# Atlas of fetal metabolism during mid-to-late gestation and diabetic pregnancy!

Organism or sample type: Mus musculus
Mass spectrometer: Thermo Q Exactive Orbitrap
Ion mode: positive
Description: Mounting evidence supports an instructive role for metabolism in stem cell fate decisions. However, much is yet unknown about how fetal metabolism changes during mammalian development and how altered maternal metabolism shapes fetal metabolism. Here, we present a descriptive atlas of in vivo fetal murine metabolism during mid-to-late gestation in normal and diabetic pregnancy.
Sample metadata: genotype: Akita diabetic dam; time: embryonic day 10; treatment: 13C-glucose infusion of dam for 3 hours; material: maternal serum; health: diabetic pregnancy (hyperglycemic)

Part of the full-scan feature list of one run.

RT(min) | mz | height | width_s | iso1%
7.16 | 400.1298 | 5.2e4 | 15 | -
7.16 | 203.0204 | 4.4e4 | 21 | -
7.21 | 392.1643 | 3.6e5 | 36 | -
7.21 | 289.0954 | 2.3e5 | 21 | -
7.21 | 168.0957 | 1.8e5 | 39 | -
7.21 | 156.0575 | 1.6e5 | 15 | -
7.21 | 132.0489 | 1.3e5 | 24 | -
7.21 | 388.1509 | 1.1e5 | 36 | -
7.21 | 132.1046 | 8.3e4 | 24 | -
7.21 | 163.9771 | 6.4e4 | 12 | -
7.21 | 388.1310 | 5.3e4 | 21 | -
7.26 | 616.1743 | 2.8e5 | 87 | 45
7.26 | 275.1339 | 2.6e5 | 15 | -
7.26 | 279.1472 | 2.6e5 | 18 | -
7.26 | 274.1305 | 2.6e5 | 15 | -
7.26 | 523.0457 | 2.5e5 | 27 | -
7.26 | 132.0987 | 2.2e5 | 21 | -
7.26 | 386.1439 | 2.2e5 | 36 | -
7.26 | 132.1008 | 1.8e5 | 15 | -
7.26 | 84.0433 | 1.5e5 | 35 | -
7.26 | 398.1846 | 1.2e5 | 30 | -
7.26 | 460.1718 | 9.4e4 | 15 | -
7.26 | 297.1374 | 7.1e4 | 15 | -
7.26 | 265.0299 | 6.4e4 | 18 | -
7.26 | 385.1480 | 6.3e4 | 27 | -
7.26 | 749.9456 | 4.9e4 | 18 | -
7.26 | 309.1858 | 4.7e4 | 15 | -
7.26 | 248.0939 | 4.0e4 | 12 | -
7.26 | 349.0979 | 3.6e4 | 15 | -
7.31 | 218.0789 | 3.6e5 | 18 | -
7.31 | 465.0969 | 3.5e5 | 18 | -
7.31 | 773.0739 | 2.6e5 | 27 | -
7.31 | 464.1854 | 2.3e5 | 21 | 48
7.31 | 90.0644 | 1.9e5 | 21 | -
7.31 | 263.1224 | 1.8e5 | 15 | -
7.31 | 90.0323 | 1.6e5 | 18 | -
7.31 | 458.1651 | 1.3e5 | 18 | -
7.31 | 389.1540 | 1.3e5 | 30 | 43
7.31 | 291.1171 | 9.9e4 | 15 | -
7.31 | 775.0690 | 9.7e4 | 21 | -
7.31 | 459.1687 | 9.7e4 | 18 | -
7.31 | 391.1688 | 9.2e4 | 30 | -
7.31 | 87.0789 | 9.1e4 | 15 | -
7.31 | 470.2053 | 9.1e4 | 15 | -
7.31 | 462.1783 | 7.4e4 | 12 | -
7.31 | 395.1745 | 7.0e4 | 24 | -
7.31 | 340.0827 | 4.4e4 | 15 | -
7.36 | 114.0660 | 3.3e5 | 21 | -
7.36 | 149.0761 | 3.0e5 | 12 | -
7.36 | 590.1106 | 2.6e5 | 15 | 31
7.36 | 263.1452 | 2.5e5 | 18 | -
7.36 | 125.9838 | 2.2e5 | 15 | -
7.36 | 715.1250 | 1.9e5 | 15 | -
7.36 | 751.0910 | 1.9e5 | 21 | 27
7.36 | 393.0760 | 1.9e5 | 21 | -
7.36 | 164.0910 | 1.6e5 | 26 | -
7.36 | 126.0054 | 1.5e5 | 24 | -
7.36 | 134.0623 | 1.4e5 | 12 | -
7.36 | 461.1749 | 1.4e5 | 15 | -
7.36 | 387.1473 | 1.3e5 | 33 | -
7.36 | 876.1040 | 1.2e5 | 15 | -
7.36 | 90.0464 | 1.0e5 | 18 | -
7.36 | 648.0589 | 1.0e5 | 21 | -
7.36 | 393.1678 | 9.6e4 | 32 | -
7.36 | 394.1709 | 9.4e4 | 27 | -
7.36 | 467.1955 | 8.9e4 | 21 | -
7.36 | 466.1922 | 7.9e4 | 18 | -
7.36 | 145.0439 | 7.9e4 | 21 | -
7.36 | 131.0467 | 6.2e4 | 12 | -
7.41 | 130.0098 | 2.5e5 | 24 | -
7.41 | 132.0845 | 2.5e5 | 24 | -
7.41 | 127.0211 | 1.4e5 | 15 | -
7.41 | 204.0858 | 1.4e5 | 21 | -
7.41 | 343.1628 | 1.2e5 | 27 | -
7.41 | 217.1286 | 1.1e5 | 18 | -
7.41 | 355.1087 | 1.1e5 | 18 | -
7.41 | 643.1033 | 1.0e5 | 12 | -
7.41 | 127.0195 | 8.0e4 | 24 | -
7.41 | 75.0313 | 6.5e4 | 18 | -
7.41 | 231.0926 | 6.4e4 | 24 | -
7.41 | 212.0630 | 4.9e4 | 18 | -
7.46 | 147.0605 | 3.5e5 | 18 | -
7.46 | 189.1226 | 2.8e5 | 18 | -
7.46 | 518.0903 | 2.4e5 | 21 | -
7.46 | 130.0348 | 2.4e5 | 21 | -
7.46 | 130.0549 | 1.9e5 | 21 | -
7.46 | 126.0076 | 1.6e5 | 18 | -
7.46 | 167.0480 | 1.3e5 | 21 | -
7.46 | 225.1223 | 1.3e5 | 18 | -
7.46 | 150.1055 | 1.3e5 | 18 | -
7.46 | 131.0691 | 9.0e4 | 21 | -
7.46 | 130.0290 | 8.4e4 | 12 | -
7.46 | 378.0450 | 6.9e4 | 21 | -
7.46 | 774.0755 | 6.1e4 | 21 | -
7.46 | 126.0317 | 5.3e4 | 12 | -
7.51 | 171.0758 | 2.6e5 | 24 | -
7.51 | 398.0314 | 2.5e5 | 27 | -
7.51 | 295.1510 | 2.4e5 | 15 | -
7.51 | 126.0590 | 1.5e5 | 24 | -
7.51 | 151.0871 | 1.4e5 | 26 | -
